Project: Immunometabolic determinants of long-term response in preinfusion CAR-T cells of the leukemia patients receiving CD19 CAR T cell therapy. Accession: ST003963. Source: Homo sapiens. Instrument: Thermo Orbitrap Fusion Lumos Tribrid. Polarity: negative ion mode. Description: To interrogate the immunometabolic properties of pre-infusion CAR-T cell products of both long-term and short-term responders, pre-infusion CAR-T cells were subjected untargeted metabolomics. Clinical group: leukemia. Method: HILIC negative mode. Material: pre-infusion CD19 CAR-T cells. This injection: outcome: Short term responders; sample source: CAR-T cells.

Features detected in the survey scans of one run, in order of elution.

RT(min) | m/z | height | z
4.04 | 273.134 | 4.3e4 | -
4.04 | 299.259 | 3.2e4 | -
4.05 | 202.475 | 9.9e4 | -
4.05 | 242.103 | 8.0e4 | -
4.05 | 89.814 | 3.9e4 | -
4.05 | 255.197 | 3.7e4 | -
4.05 | 194.989 | 3.0e4 | -
4.07 | 245.103 | 4.6e4 | -
4.08 | 115.040 | 2.9e5 | -
4.08 | 201.686 | 1.1e5 | -
4.08 | 235.973 | 6.2e4 | -
4.08 | 202.118 | 3.4e4 | -
4.09 | 225.952 | 3.0e4 | -
4.09 | 101.024 | 2.2e5 | -
4.13 | 121.029 | 3.2e5 | -
4.13 | 202.110 | 5.2e4 | -
4.13 | 202.011 | 2.9e4 | -
4.14 | 94.981 | 3.0e5 | -
4.14 | 433.955 | 3.3e4 | -
4.15 | 240.970 | 3.0e5 | -
4.15 | 115.040 | 2.9e5 | -
4.15 | 242.966 | 1.8e5 | -
4.15 | 202.058 | 1.6e5 | -
4.15 | 244.965 | 1.1e5 | -
4.15 | 223.954 | 4.5e4 | -
4.17 | 117.929 | 2.2e5 | -
4.18 | 287.979 | 1.1e5 | -
4.18 | 432.954 | 9.2e4 | -
4.19 | 201.987 | 2.9e4 | -
4.20 | 202.049 | 6.9e4 | -
4.20 | 216.925 | 2.8e4 | -
4.21 | 217.960 | 2.9e4 | -
4.22 | 129.056 | 2.6e5 | -
4.22 | 178.292 | 4.3e4 | -
4.24 | 259.936 | 2.9e4 | -
4.25 | 136.028 | 3.3e4 | -
4.25 | 213.113 | 3.3e4 | -
4.25 | 475.965 | 3.1e4 | -
4.25 | 238.968 | 3.1e4 | -
4.25 | 315.145 | 2.8e4 | -
4.26 | 202.045 | 7.1e4 | -
4.27 | 87.009 | 3.2e5 | -
4.27 | 117.929 | 2.9e5 | -
4.27 | 202.058 | 2.2e5 | -
4.27 | 166.015 | 1.5e5 | -
4.27 | 341.966 | 1.2e5 | -
4.27 | 224.093 | 4.0e4 | -
4.27 | 317.160 | 3.0e4 | -
4.28 | 281.983 | 5.0e4 | -
4.30 | 405.892 | 2.9e4 | -
4.31 | 257.939 | 8.9e4 | -
4.31 | 144.045 | 8.3e4 | -
4.31 | 748.529 | 3.8e4 | -
4.31 | 746.515 | 3.6e4 | -
4.31 | 237.109 | 2.9e4 | -
4.32 | 94.981 | 2.8e5 | -
4.32 | 403.895 | 3.7e4 | -
4.32 | 241.181 | 2.9e4 | -
4.33 | 160.943 | 3.0e4 | -
4.33 | 93.035 | 2.9e4 | -
4.34 | 202.099 | 1.2e5 | -
4.34 | 202.054 | 1.0e5 | -
4.34 | 288.009 | 7.0e4 | -
4.34 | 722.514 | 6.9e4 | 1
4.34 | 116.934 | 6.0e4 | -
4.34 | 790.561 | 5.2e4 | 1
4.34 | 309.171 | 4.8e4 | -
4.34 | 197.082 | 3.1e4 | -
4.35 | 178.051 | 5.3e4 | -
4.36 | 202.112 | 3.3e4 | -
4.37 | 112.988 | 1.5e5 | -
4.39 | 199.851 | 2.8e4 | -
4.40 | 156.991 | 5.0e4 | -
4.40 | 279.376 | 3.0e4 | -
4.41 | 115.040 | 2.9e5 | -
4.41 | 201.684 | 9.1e4 | -
4.41 | 216.854 | 3.2e4 | -
4.41 | 237.950 | 4.7e4 | -
4.41 | 212.911 | 3.0e4 | -
4.42 | 201.026 | 5.0e4 | -
4.42 | 345.155 | 4.7e4 | -
4.42 | 213.113 | 3.1e4 | -
4.43 | 202.028 | 3.2e4 | -
4.43 | 316.890 | 3.1e4 | -
4.44 | 121.030 | 3.2e5 | -
4.44 | 202.058 | 2.1e5 | -
4.44 | 231.978 | 8.8e4 | -
4.44 | 201.352 | 6.8e4 | -
4.44 | 202.809 | 6.5e4 | -
4.44 | 202.034 | 4.9e4 | -
4.44 | 177.021 | 2.9e4 | -
4.45 | 124.984 | 5.8e4 | -
4.46 | 219.977 | 4.6e4 | -
4.46 | 245.895 | 4.5e4 | -
4.46 | 766.541 | 3.3e4 | -
4.46 | 285.207 | 2.9e4 | -
4.48 | 112.999 | 2.8e5 | -
4.48 | 202.061 | 2.5e5 | -
4.49 | 115.040 | 2.7e5 | 1
4.49 | 85.006 | 3.3e4 | -
4.49 | 121.030 | 3.0e5 | -
4.49 | 112.989 | 6.1e4 | -
4.51 | 199.851 | 3.7e4 | -
4.52 | 129.056 | 2.6e5 | -
4.52 | 82.030 | 6.9e4 | -
4.53 | 326.111 | 4.9e4 | -
4.56 | 225.927 | 3.7e4 | -
4.57 | 202.061 | 2.1e5 | -
4.57 | 202.475 | 6.3e4 | -
4.57 | 116.934 | 4.7e4 | -
4.57 | 358.058 | 2.8e4 | -
4.59 | 303.083 | 7.2e4 | -
4.59 | 154.099 | 6.7e4 | -
4.59 | 364.063 | 3.8e4 | -
4.61 | 202.043 | 5.3e4 | -
4.61 | 200.057 | 3.5e4 | -
4.62 | 115.040 | 2.6e5 | -
4.62 | 137.941 | 2.5e5 | -
4.62 | 136.028 | 3.7e4 | -
4.63 | 106.041 | 6.8e4 | -
4.63 | 202.045 | 5.1e4 | -
4.63 | 366.153 | 2.9e4 | -
4.64 | 357.055 | 2.0e5 | -
4.64 | 243.006 | 4.0e4 | -
4.65 | 279.039 | 2.7e5 | 1
4.65 | 202.057 | 1.1e5 | -
4.65 | 202.051 | 5.1e4 | -
4.66 | 111.020 | 2.7e5 | -
4.67 | 87.009 | 2.6e5 | -
4.67 | 92.025 | 1.7e5 | -
4.67 | 201.686 | 7.5e4 | -
4.67 | 220.008 | 3.1e4 | -
4.69 | 112.999 | 2.6e5 | -
4.71 | 425.124 | 6.5e4 | -
4.74 | 761.582 | 9.8e4 | 1
4.74 | 764.557 | 3.3e4 | -
4.75 | 87.009 | 2.7e5 | -
4.76 | 118.918 | 1.5e5 | -
4.78 | 202.090 | 3.2e5 | -
4.78 | 272.883 | 1.3e5 | -
4.79 | 235.953 | 2.1e5 | -
4.79 | 165.075 | 5.7e4 | -
4.79 | 286.951 | 2.9e4 | -
4.80 | 278.000 | 5.4e4 | -
4.82 | 85.006 | 3.0e4 | -
4.82 | 288.002 | 2.8e4 | -
4.84 | 202.472 | 4.2e4 | -
4.85 | 98.025 | 2.8e5 | -
4.85 | 248.080 | 4.3e4 | -
4.86 | 582.377 | 7.6e4 | -
4.86 | 497.167 | 3.3e4 | -
4.86 | 87.009 | 3.0e5 | 1
4.87 | 91.030 | 1.3e5 | -
4.87 | 313.931 | 1.1e5 | -
4.87 | 202.050 | 4.9e4 | -
4.87 | 464.314 | 3.5e4 | -
4.88 | 302.055 | 5.1e4 | -
4.89 | 202.089 | 1.6e5 | -
4.89 | 554.346 | 9.9e4 | 1
4.89 | 480.309 | 5.3e4 | -
4.90 | 115.040 | 2.8e5 | -
4.91 | 112.988 | 3.3e4 | -
4.94 | 245.093 | 2.8e5 | 1
4.96 | 232.979 | 3.0e4 | -
4.99 | 202.474 | 5.2e4 | -
5.00 | 202.090 | 3.2e5 | -
5.00 | 202.061 | 1.4e5 | -
5.00 | 202.099 | 8.6e4 | -
5.00 | 276.931 | 4.9e4 | -
5.01 | 243.899 | 1.2e5 | -
5.02 | 398.123 | 5.3e4 | -
5.02 | 258.921 | 5.2e4 | -
5.02 | 245.895 | 4.6e4 | -
5.02 | 193.070 | 3.4e4 | -
5.05 | 115.040 | 2.8e5 | -
5.05 | 201.849 | 4.6e4 | -
5.05 | 87.009 | 2.6e5 | -
5.05 | 121.030 | 2.3e5 | -
5.05 | 173.957 | 7.5e4 | -
5.05 | 202.109 | 3.5e4 | -
5.05 | 374.895 | 3.3e4 | -
5.05 | 116.934 | 3.2e4 | -
5.06 | 292.891 | 2.3e5 | -
5.06 | 195.855 | 1.9e5 | -
5.06 | 199.850 | 1.1e5 | -
5.06 | 336.898 | 1.1e5 | -
5.06 | 292.946 | 9.6e4 | -
5.06 | 234.921 | 7.8e4 | -
5.06 | 174.955 | 6.2e4 | -
5.06 | 202.102 | 6.2e4 | -
5.06 | 370.869 | 5.8e4 | -
5.06 | 254.961 | 5.3e4 | -
5.06 | 280.997 | 4.8e4 | -
5.06 | 258.958 | 4.7e4 | -
5.06 | 293.891 | 4.5e4 | -
5.06 | 270.926 | 3.6e4 | -
5.06 | 198.991 | 3.2e4 | -
5.06 | 178.984 | 3.1e4 | -
5.07 | 288.899 | 3.9e4 | -
5.08 | 300.968 | 6.7e4 | -
